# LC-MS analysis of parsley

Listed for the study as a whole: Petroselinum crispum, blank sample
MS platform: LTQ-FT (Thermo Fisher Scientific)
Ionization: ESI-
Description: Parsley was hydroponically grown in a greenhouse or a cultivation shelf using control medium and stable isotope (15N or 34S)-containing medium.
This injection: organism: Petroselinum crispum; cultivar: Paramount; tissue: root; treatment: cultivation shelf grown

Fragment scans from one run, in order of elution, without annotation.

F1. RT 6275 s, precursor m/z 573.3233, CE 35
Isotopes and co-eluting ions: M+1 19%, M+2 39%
ProductMz:
520.5792 519.6518 529.5724 555.5972 556.3167 543.5406 402.2302 541.6118 366.9517 289.0972 536.1454 558.9402 387.3426 483.2299
relative abundance:
100 23 5 4 3 2 2 2 2 2 1 1 1 1

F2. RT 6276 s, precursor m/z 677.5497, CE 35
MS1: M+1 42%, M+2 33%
ProductMz:
659.6306 613.1310 631.2429 593.2015 619.4615 623.4827 525.8468 658.6114 632.7103 633.5429 641.4780 545.3417 442.2725 502.3449
relative abundance:
100 91 71 56 50 47 43 32 24 19 19 16 16 16

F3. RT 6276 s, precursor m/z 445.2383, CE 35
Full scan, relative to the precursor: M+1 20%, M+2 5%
ProductMz:
381.0979 401.4394 427.3719 407.2664 413.3420 408.9726 382.3248 426.0003 319.0518 402.2242 359.3328 383.2509 297.3374 238.9931
relative abundance:
100 27 22 10 10 10 10 8 6 6 6 6 5 4

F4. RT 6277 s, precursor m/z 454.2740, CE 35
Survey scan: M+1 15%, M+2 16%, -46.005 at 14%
ProductMz:
408.3674 302.2460 436.3639 301.3345 435.4524 251.2228 395.3111
relative abundance:
100 4 4 3 2 2 1

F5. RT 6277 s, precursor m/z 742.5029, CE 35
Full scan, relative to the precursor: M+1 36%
ProductMz:
412.3858 724.6472 646.2822 666.6573 394.4191 696.4139 392.0150 639.5399 410.4059
relative abundance:
100 13 2 2 2 1 1 1 1

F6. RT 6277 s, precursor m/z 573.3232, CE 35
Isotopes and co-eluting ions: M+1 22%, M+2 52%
ProductMz:
520.5646 519.3409 547.8276 555.2479 528.0488 556.6766 555.9623 542.3752 530.4101 426.4014
relative abundance:
100 18 3 2 2 2 2 1 1 1

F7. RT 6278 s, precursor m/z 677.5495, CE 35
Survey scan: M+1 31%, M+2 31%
ProductMz:
659.6168 631.2206 641.6831 615.4492 633.9507 307.2255 535.2191 633.0535 449.2969 603.3900 393.1098 435.3350 409.3201 593.0778
relative abundance:
100 66 54 50 30 30 29 25 23 23 22 18 16 16

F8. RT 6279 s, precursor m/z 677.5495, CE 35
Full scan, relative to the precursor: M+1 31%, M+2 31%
ProductMz:
661.7610 643.5879 625.6214 633.4778 619.9662 635.4056 437.3646 356.9691 269.2376 641.5168 660.7243 545.2617 455.3542 618.0402
relative abundance:
100 54 47 43 42 42 32 31 30 29 26 24 23 22

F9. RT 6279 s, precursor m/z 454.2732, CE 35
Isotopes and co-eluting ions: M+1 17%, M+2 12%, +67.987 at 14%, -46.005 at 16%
ProductMz:
408.4531 436.1833 302.3172 435.4908 301.1867 391.3729
relative abundance:
100 4 4 4 2 1

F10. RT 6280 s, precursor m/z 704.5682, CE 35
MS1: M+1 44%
ProductMz:
687.7255 650.6613 686.7162 449.4073 685.4828 688.6707 659.9058 677.3901 447.5024 658.5786 689.6052 466.3542 642.4764 448.3572
relative abundance:
100 81 75 48 46 44 35 27 20 20 18 15 13 12

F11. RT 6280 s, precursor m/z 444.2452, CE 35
ProductMz:
426.1586 408.4578 425.1933 376.2508 389.3766 400.9305 407.0557 427.8473 360.3302 386.0434 407.8387 398.1463 353.4106 439.2572
relative abundance:
100 82 60 47 43 35 31 29 28 20 20 15 14 10

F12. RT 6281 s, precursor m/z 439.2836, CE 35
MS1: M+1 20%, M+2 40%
ProductMz:
393.3963 395.4398 421.5079 355.1360 409.2806 407.3518 367.1513 381.3219 364.9044 424.7225 375.3230 371.2038 411.4869 291.2544
relative abundance:
100 75 67 28 25 21 21 20 12 12 11 11 10 9

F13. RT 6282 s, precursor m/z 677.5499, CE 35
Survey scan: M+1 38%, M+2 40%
ProductMz:
635.4055 661.6268 632.9737 615.5662 625.6978 239.1420 636.7228 659.8788 351.3426 643.6536 616.8945 617.7581 449.3795 575.4421
relative abundance:
100 98 67 49 33 33 29 24 22 22 20 19 19 17

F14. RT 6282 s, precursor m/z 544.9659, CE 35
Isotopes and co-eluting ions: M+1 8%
ProductMz:
481.0762 500.3951 501.4819 499.3249 527.3915 526.4113 269.0280 470.2648 490.5642 477.5413 472.4413 513.5122 483.5280 514.1561
relative abundance:
100 28 13 11 10 9 9 6 6 6 4 3 3 3

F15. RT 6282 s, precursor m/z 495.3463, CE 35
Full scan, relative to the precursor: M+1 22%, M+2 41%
ProductMz:
478.9655 479.5747 379.1924 453.3919 439.2399 480.9010 429.0973 451.2386 481.7061 431.1316 454.5053 437.3032 461.4771 417.0253
relative abundance:
100 96 69 63 40 36 23 23 18 17 17 16 15 15

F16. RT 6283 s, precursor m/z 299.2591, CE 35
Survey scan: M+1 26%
ProductMz:
253.2788
relative abundance:
100

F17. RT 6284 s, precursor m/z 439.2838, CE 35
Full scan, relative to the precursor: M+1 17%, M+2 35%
ProductMz:
421.5098 393.2577 395.3615 394.2303 355.3604 199.1983 403.0778 419.3898 371.3871 367.9556 327.2714 325.2806 155.0625 251.2238
relative abundance:
100 55 39 35 32 24 21 20 15 14 13 11 10 10

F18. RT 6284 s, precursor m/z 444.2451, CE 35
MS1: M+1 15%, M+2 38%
ProductMz:
408.3361 399.7519 425.4021 400.8293 249.3016 381.3721 389.4007 437.0363 128.1448 426.5175 398.9229 388.7842 363.4128 260.2640
relative abundance:
100 59 52 44 39 38 27 26 26 23 20 19 18 15

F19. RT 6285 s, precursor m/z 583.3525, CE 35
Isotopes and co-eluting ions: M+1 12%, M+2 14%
ProductMz:
565.5847 539.6727 564.8533 509.2736 547.0641 501.0053 297.1631 537.3386 535.4081 519.5172 527.6891 523.4127 529.3400 540.5204
relative abundance:
100 81 56 49 47 29 28 25 22 22 21 21 20 19

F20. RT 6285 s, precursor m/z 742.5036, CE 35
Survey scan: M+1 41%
ProductMz:
412.3528 724.6168 698.7022 341.3386 697.0507 725.8107 710.7116 656.6217 723.5342
relative abundance:
100 11 2 2 1 1 1 1 1

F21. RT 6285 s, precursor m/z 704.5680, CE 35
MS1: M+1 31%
ProductMz:
686.5770 687.6837 685.6907 650.6496 688.7387 658.3771 449.3223 645.5229 643.8898 660.7693 632.7019 669.0510 672.4590 629.5644
relative abundance:
100 64 52 51 43 22 17 15 15 14 13 10 10 9

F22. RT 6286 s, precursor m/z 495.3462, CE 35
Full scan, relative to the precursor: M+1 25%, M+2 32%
ProductMz:
431.1548 477.4638 451.2201 479.3369 437.4532 449.2214 476.7062 480.4202 433.7093 478.3293 463.4829 459.2159 445.2904 435.7191
relative abundance:
100 24 12 11 8 7 5 5 5 5 4 4 4 3

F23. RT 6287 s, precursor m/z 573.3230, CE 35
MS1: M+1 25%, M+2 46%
ProductMz:
519.4340 555.5530 528.9984 499.4593
relative abundance:
100 2 2 1

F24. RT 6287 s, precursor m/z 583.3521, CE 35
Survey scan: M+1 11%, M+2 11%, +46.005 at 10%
ProductMz:
565.4694 539.2934 537.3586 519.5367 499.1243 456.2314 550.7861 561.5453 383.2227 491.2710 547.2462 481.5707 374.1775 385.0765
relative abundance:
100 61 36 26 23 22 21 19 18 18 16 15 14 13

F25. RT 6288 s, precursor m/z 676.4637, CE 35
ProductMz:
516.2570 619.8118 632.4100 629.4941 638.4645 640.3203 455.3714 550.5168 618.7344 608.0535 630.1574 648.8975 614.8629 637.7991
relative abundance:
100 87 84 72 57 56 51 49 40 39 38 36 34 32

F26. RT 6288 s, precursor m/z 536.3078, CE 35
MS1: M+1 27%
ProductMz:
521.3615 450.2387 498.3309 475.7280 508.6863 492.4576 519.3395 489.7486 517.7607 468.4754 490.4752 501.1671 293.1621 325.1714
relative abundance:
100 65 57 38 29 28 27 23 22 19 18 17 17 15

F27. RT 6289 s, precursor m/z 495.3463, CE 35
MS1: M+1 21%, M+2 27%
ProductMz:
431.0373 477.4268 478.4409 479.4255 476.5337 450.8604 433.4746 437.5180 411.3680 480.3783 325.3142 240.9218 467.4787 380.2677
relative abundance:
100 28 19 8 7 6 4 4 3 2 2 2 2 2

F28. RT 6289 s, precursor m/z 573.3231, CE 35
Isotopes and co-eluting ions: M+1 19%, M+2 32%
ProductMz:
519.4224 555.6149 520.0236
relative abundance:
100 3 2

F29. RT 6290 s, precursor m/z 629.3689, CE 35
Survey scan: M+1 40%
ProductMz:
611.4686 345.2118
relative abundance:
100 1

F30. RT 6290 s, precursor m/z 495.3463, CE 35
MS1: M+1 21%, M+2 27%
ProductMz:
478.8489 432.1491 477.3808 460.3117 480.1693 481.2925 452.2838 412.1920 341.2917 458.3709 476.3591 282.2213 450.0001 311.3543
relative abundance:
100 99 61 60 32 31 27 26 18 16 15 14 13 13

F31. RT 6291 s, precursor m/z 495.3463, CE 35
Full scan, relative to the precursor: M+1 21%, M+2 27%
ProductMz:
479.4756 453.4246 438.4733 394.2701 481.5272 478.8077 469.8058 451.3743 311.0549 426.3185 306.2437 203.1337 315.2973 401.4127
relative abundance:
100 95 73 44 42 40 34 34 33 30 30 30 28 26

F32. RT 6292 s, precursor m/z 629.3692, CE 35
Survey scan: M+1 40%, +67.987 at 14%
ProductMz:
611.5194 596.5189
relative abundance:
100 1

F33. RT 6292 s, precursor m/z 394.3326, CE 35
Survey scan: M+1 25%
ProductMz:
130.0029 350.3564 338.2848 376.2242 353.3595 374.3553 337.2126 275.1439 358.8394
relative abundance:
100 39 3 3 2 2 2 1 1

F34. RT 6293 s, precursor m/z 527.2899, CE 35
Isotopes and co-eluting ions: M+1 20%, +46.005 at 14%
ProductMz:
508.9200 510.3992 463.6910 343.2340 443.3005 481.1475 459.5159 365.0569 439.3834 259.1934 455.0964 493.7321 469.2884 485.5441
relative abundance:
100 36 20 20 19 17 16 15 15 15 13 12 12 11

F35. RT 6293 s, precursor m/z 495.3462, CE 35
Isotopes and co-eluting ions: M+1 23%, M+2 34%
ProductMz:
477.5777 480.2735 478.3236 431.9879 431.3047 438.7184 452.3734 450.4659 453.4687 479.1822 481.6817 458.3394 433.7888 315.7137
relative abundance:
100 90 53 43 38 38 29 25 20 20 19 15 12 12

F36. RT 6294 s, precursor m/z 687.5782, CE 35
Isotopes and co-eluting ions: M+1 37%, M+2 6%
ProductMz:
641.7044 643.3643 669.2274 629.6102 465.5662 626.4269 425.2016
relative abundance:
100 2 2 1 1 1 1

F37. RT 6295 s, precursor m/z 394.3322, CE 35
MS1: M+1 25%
ProductMz:
129.9685 348.1461 376.0244 367.7183 310.1360 264.2234 357.8618 366.3510
relative abundance:
100 3 3 2 2 1 1 1

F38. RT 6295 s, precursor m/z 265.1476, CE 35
ProductMz:
96.8773 247.1664 181.0205 219.1655
relative abundance:
100 2 1 1

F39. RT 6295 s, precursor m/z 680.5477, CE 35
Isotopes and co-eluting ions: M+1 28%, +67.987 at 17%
ProductMz:
662.0927 644.2489 487.0914 663.1287 621.6475 634.0709 618.6043 592.0661 636.2940 542.5431 605.9095 589.8084 596.4619 526.4662
relative abundance:
100 97 94 84 75 65 49 46 42 39 35 32 30 28

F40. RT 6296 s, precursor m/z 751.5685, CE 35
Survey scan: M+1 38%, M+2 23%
ProductMz:
733.1227 715.5422 697.0219 717.4330 634.6085 531.0191 733.9194 713.3100 597.6228 697.9001 707.5314 327.0345 690.4449 689.8041
relative abundance:
100 97 66 62 43 42 41 40 34 32 26 25 25 21

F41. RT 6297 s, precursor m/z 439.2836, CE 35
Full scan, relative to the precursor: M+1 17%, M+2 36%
ProductMz:
423.4241 397.3169 405.3462 422.6547 396.1434 395.2215 347.3395 381.3362 401.1372 379.4503 411.4314 335.4176 383.2372 337.3490
relative abundance:
100 65 39 37 26 25 22 20 17 16 16 13 13 12

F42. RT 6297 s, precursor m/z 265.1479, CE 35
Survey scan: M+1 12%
ProductMz:
247.1323 221.0494 113.0395 79.8906 105.0250 229.2718 114.8874 238.2084 181.0920 158.9097 193.1142 211.0079 203.2470 163.1937
relative abundance:
100 83 82 25 19 18 11 11 7 7 5 5 5 2

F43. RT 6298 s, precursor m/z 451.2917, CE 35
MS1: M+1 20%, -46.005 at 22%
ProductMz:
405.3672 433.3459 407.4318 413.3993 415.2042 423.4827
relative abundance:
100 11 9 2 1 1

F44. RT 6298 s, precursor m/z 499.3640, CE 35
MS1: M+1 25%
ProductMz:
261.2367 243.0936 481.5899 187.0502 455.2463 480.8922 169.1182 437.3125 457.4215 425.4102 472.2580 370.3420 463.4065 447.9255
relative abundance:
100 84 18 16 11 10 9 5 4 4 3 3 3 2

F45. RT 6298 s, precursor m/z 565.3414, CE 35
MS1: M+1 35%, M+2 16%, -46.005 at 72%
ProductMz:
519.4946 521.4911 433.2331 270.1608 271.2177 547.6133 491.1956 522.5338 549.1199 477.3997 545.4339 412.4737 268.9944 501.2343
relative abundance:
100 33 21 15 13 12 9 9 9 8 8 8 7 6

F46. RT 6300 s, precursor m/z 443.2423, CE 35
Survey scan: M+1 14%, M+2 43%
ProductMz:
407.4149 399.4132 387.3497 353.2933 397.4193 398.3213 389.1221 221.2059 371.1181 359.3217 333.0521 381.3445 365.2742 293.1734
relative abundance:
100 72 62 26 15 15 15 13 11 11 11 10 8 8

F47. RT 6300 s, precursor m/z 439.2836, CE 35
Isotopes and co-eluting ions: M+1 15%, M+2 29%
ProductMz:
423.3853 395.0236 397.4156 422.4117 405.1892 413.7107 356.3078 353.9190 289.2680 383.2674 297.2524 361.3486 396.4337 379.4056
relative abundance:
100 86 70 59 34 29 27 27 24 22 17 14 14 13

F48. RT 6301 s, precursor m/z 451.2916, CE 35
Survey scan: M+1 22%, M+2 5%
ProductMz:
405.3734 407.4542 433.5106 389.4302 383.0968 367.2272 415.1384 413.3822
relative abundance:
100 11 10 3 2 2 2 1

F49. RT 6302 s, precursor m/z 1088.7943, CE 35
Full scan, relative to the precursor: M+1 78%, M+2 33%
ProductMz:
1043.5967 758.4992 713.4543 712.4407 759.7148 1061.1470
relative abundance:
100 21 15 8 6 3

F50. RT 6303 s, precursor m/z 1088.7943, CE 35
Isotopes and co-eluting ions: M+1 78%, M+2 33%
ProductMz:
1044.6885 1043.6074 759.5264 758.5646 760.3233
relative abundance:
100 13 7 3 3

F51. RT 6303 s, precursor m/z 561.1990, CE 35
ProductMz:
487.5792 347.2296 537.8629
relative abundance:
100 75 58

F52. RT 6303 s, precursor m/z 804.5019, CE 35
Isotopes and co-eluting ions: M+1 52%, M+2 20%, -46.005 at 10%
ProductMz:
760.3777 758.2208 728.3176 761.0961 761.7059 742.1932
relative abundance:
100 7 6 5 3 3

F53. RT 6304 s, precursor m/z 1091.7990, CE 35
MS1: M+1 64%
ProductMz:
1038.4846 1044.8990 1045.7509 717.9312 757.8643 1031.5349 713.5941 842.1929 779.4437
relative abundance:
100 74 69 58 46 44 22 16 14

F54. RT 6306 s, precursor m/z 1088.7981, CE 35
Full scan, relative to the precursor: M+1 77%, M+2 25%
ProductMz:
1043.6935 1001.6335 759.4854 713.9683 758.5325 1079.6239 1066.4259 782.3503 712.5928 734.0776 1046.6969
relative abundance:
100 31 21 20 14 11 10 5 5 4 2

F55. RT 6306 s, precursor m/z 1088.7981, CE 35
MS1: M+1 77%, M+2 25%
ProductMz:
1044.6421 760.8052 1027.0735 972.1207 714.3700 912.7145 713.7435 759.5925 1046.0044 1034.9843 1000.0583
relative abundance:
100 26 11 8 6 5 5 4 4 2 2

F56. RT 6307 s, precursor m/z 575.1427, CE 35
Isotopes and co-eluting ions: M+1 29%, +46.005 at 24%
ProductMz:
531.1022 501.1920 519.2202 457.2026 487.2112 475.1821
relative abundance:
100 18 4 3 3 1

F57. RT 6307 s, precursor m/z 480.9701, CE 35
ProductMz:
436.8237 334.8146 336.8843 281.1510 435.0136 406.7419 408.4969 438.0549 447.2021 330.9813 436.2168 255.1879 332.2625 407.3448
relative abundance:
100 78 41 37 26 18 12 11 11 10 9 8 7 6

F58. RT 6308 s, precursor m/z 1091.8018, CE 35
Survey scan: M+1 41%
ProductMz:
1045.6047 1047.4688 1044.1077 721.0350 1001.3934 1017.0291 735.1784 1026.9764 1002.4058 945.4806 1075.9224 791.0975 713.6318 761.1000
relative abundance:
100 98 77 58 53 39 31 31 27 19 18 17 17 15

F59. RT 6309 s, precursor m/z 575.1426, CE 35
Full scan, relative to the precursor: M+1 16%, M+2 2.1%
ProductMz:
531.1303 501.2376 457.2353 519.1813 487.1734
relative abundance:
100 16 4 4 2

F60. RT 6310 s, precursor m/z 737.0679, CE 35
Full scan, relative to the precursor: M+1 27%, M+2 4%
ProductMz:
591.1661 647.0007 690.9809 547.3800 663.7325 662.7801 692.5577
relative abundance:
100 16 4 2 2 2 1

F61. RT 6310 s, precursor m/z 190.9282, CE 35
ProductMz:
146.9187
relative abundance:
100

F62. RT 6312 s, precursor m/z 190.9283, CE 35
ProductMz:
146.8449 102.9210
relative abundance:
100 1

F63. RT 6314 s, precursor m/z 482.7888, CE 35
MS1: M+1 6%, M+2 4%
ProductMz:
336.8582 336.2230 438.8251 190.9828 438.0371 292.8641 335.1543 408.7352 464.7001 455.2446 460.4926 458.9998 262.9765
relative abundance:
100 10 6 4 4 3 3 2 2 2 1 1 1

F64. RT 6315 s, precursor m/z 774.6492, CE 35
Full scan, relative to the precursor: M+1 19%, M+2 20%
ProductMz:
628.4895 482.7139 684.5637 728.6591 756.5191 750.9595 700.7859 727.9564 642.3546 746.3821 751.6304 712.4476 630.5837 481.9728
relative abundance:
100 36 9 8 5 5 5 4 4 4 3 3 3 2

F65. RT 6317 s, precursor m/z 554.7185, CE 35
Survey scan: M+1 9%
ProductMz:
480.7672 510.4756 408.8110 508.7341 532.2482 541.3884 498.0899 498.8370 518.7441 533.2731 464.8172 537.1512 512.7444 527.6759
relative abundance:
100 28 18 14 11 11 8 7 6 5 5 5 4 4

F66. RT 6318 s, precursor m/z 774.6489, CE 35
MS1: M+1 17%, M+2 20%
ProductMz:
628.5267 756.9757 482.6515 728.7509 684.6857 752.4055 700.6779 730.0371 669.4650 760.2256 627.8474 731.5016 702.8592 707.1119
relative abundance:
100 28 26 25 20 19 18 17 15 14 12 12 11 11

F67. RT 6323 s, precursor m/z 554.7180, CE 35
ProductMz:
480.8158 408.8213 510.8383 498.4228 502.1487 464.4305 532.3911 509.0162 527.5529 540.3628 410.7789 542.0474 536.8441 426.1402
relative abundance:
100 25 24 11 7 6 5 4 4 3 3 3 3 2

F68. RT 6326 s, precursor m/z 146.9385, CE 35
ProductMz:
102.8945 100.8072
relative abundance:
100 1

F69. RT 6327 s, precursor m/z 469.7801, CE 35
ProductMz:
379.9112 426.1633 335.8606 425.0215 448.3224 447.1758 460.0803 424.0434 395.8013 451.8359 397.8049 451.2268 439.7531 323.1149
relative abundance:
100 51 32 27 23 17 17 17 15 13 13 13 12 9

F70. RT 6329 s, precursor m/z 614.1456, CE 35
ProductMz:
569.7938 590.4999 523.7695 507.8746 567.9536 570.7966 467.6877 595.9380 524.8688 568.9380 586.8085 519.0037 508.8162 576.9662
relative abundance:
100 91 82 58 54 50 44 44 40 39 36 34 29 24

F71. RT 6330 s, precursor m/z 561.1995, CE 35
ProductMz:
516.7830 470.6874 530.5927 542.6138 486.7551 487.8452 514.3217 507.9653 498.7225 473.7231 529.6542 538.0149 424.6895 506.8818
relative abundance:
100 55 49 48 45 42 38 32 31 30 27 27 25 23

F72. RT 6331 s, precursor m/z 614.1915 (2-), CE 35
ProductMz:
523.7380 569.7569 578.9943 569.0434 567.9224 468.9741 570.9040 467.7269 600.4594 591.2151 560.9581 562.6979 599.6158 471.3604
relative abundance:
100 56 48 35 32 22 22 19 18 18 16 14 14 13

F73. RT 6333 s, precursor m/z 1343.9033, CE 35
ProductMz:
1196.8542 1199.2407 1051.2400 1244.2090 1316.7971 1299.9797 1123.5511 1271.0416 1270.3260
relative abundance:
100 55 33 33 26 25 22 15 15

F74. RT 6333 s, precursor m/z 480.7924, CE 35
ProductMz:
436.7396 334.8732 467.3674 336.8907 435.9962 434.8318 463.1306 390.9051 458.0484 432.2607 444.2868 437.7860 471.3589 391.9625
relative abundance:
100 65 29 27 21 15 14 13 10 9 8 7 7 6

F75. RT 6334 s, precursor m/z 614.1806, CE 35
ProductMz:
523.7852 569.7673 592.5954 570.7538 595.8182 567.9577 569.1302 577.6865 507.5690 578.3440 540.8179 488.1360 604.9104 542.1769
relative abundance:
100 92 69 59 40 36 35 26 25 25 22 21 20 18

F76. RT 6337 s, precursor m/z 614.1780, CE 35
ProductMz:
569.8105 523.6603 568.8027 578.6165 600.7773 542.0237 591.5959 570.9846 586.7739 595.6435 582.7601 466.5180 468.6609 525.7413
relative abundance:
100 91 69 69 51 48 46 45 45 41 40 37 36 29

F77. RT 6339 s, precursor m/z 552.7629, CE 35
ProductMz:
508.8347 478.7808 517.1766 535.5753 464.9796 461.3383 530.1345 480.9144 516.5070 507.8829 533.0174 510.5289 526.6179 515.0209
relative abundance:
100 73 35 25 23 20 20 17 17 16 16 15 15 14

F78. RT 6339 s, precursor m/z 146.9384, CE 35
ProductMz:
102.8625
relative abundance:
100

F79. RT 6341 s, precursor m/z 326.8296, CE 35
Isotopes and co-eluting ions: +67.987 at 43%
ProductMz:
180.9255 283.0349 137.0729 309.1220 312.8766 284.1885 254.9109 183.0194 296.7740 299.9626 298.6756 135.0038 183.9410 314.9426
relative abundance:
100 57 35 17 12 12 10 9 9 8 7 7 7 6

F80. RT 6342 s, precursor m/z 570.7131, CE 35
ProductMz:
480.7790 496.8122 526.8855 424.8748 534.1666 525.9227 552.1763 524.7256 557.1047 498.3248 528.8646 522.3488 541.9488 402.1643
relative abundance:
100 35 32 32 30 25 25 20 18 16 15 14 12 11

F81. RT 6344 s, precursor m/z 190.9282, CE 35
ProductMz:
146.8591 102.9128
relative abundance:
100 1

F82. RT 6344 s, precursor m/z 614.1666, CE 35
ProductMz:
569.9051 523.6592 591.6395 568.8178 570.7876 524.7355 592.8550 600.3102 596.3817 539.7457 540.9199 567.8697 595.6116 561.0148
relative abundance:
100 39 36 36 20 19 18 15 15 15 14 14 11 10

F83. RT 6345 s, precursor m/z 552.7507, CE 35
ProductMz:
508.5767 478.8113 543.3808 522.2004 512.1367 515.5691 535.1835 530.7783 391.0679 506.9244 435.1057 525.5399 542.2353 489.6701
relative abundance:
100 61 43 39 24 16 14 12 12 12 11 11 10 9

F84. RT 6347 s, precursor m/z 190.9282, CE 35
ProductMz:
146.8896
relative abundance:
100

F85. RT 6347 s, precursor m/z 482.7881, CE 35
ProductMz:
336.8845 437.3601 469.7488 191.1163 461.5113 438.7430 394.9629 347.2709 202.0041 406.2314 450.2855 334.9762 408.8760 445.3954
relative abundance:
100 23 17 14 13 11 6 6 6 5 5 4 4 3

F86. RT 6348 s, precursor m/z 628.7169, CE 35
ProductMz:
482.7018 556.9061 583.2309 576.3813 554.8324 606.2823 478.0779 592.3965 561.6476 607.0377 585.7541 611.1462 588.7728 609.9576
relative abundance:
100 31 29 29 26 24 23 23 22 18 18 14 12 11

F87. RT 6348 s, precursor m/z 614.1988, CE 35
ProductMz:
569.8889 582.6923 595.7024 591.7432 570.8425 569.2310 540.6435 572.2781 577.5758 596.5452 593.6362 526.1386 583.7546 526.8740
relative abundance:
100 78 74 33 33 27 25 25 23 22 20 20 19 19

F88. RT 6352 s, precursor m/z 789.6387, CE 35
ProductMz:
768.0831 604.4841 766.5198 722.5362 735.4211 719.4044 717.6068 771.4337 643.4319 646.8070
relative abundance:
100 74 68 52 42 37 34 17 13 13

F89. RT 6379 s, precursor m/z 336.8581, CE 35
ProductMz:
292.7369 190.8580
relative abundance:
100 77

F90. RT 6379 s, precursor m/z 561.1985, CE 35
ProductMz:
514.6755
relative abundance:
100

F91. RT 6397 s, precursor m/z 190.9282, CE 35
ProductMz:
146.8924
relative abundance:
100
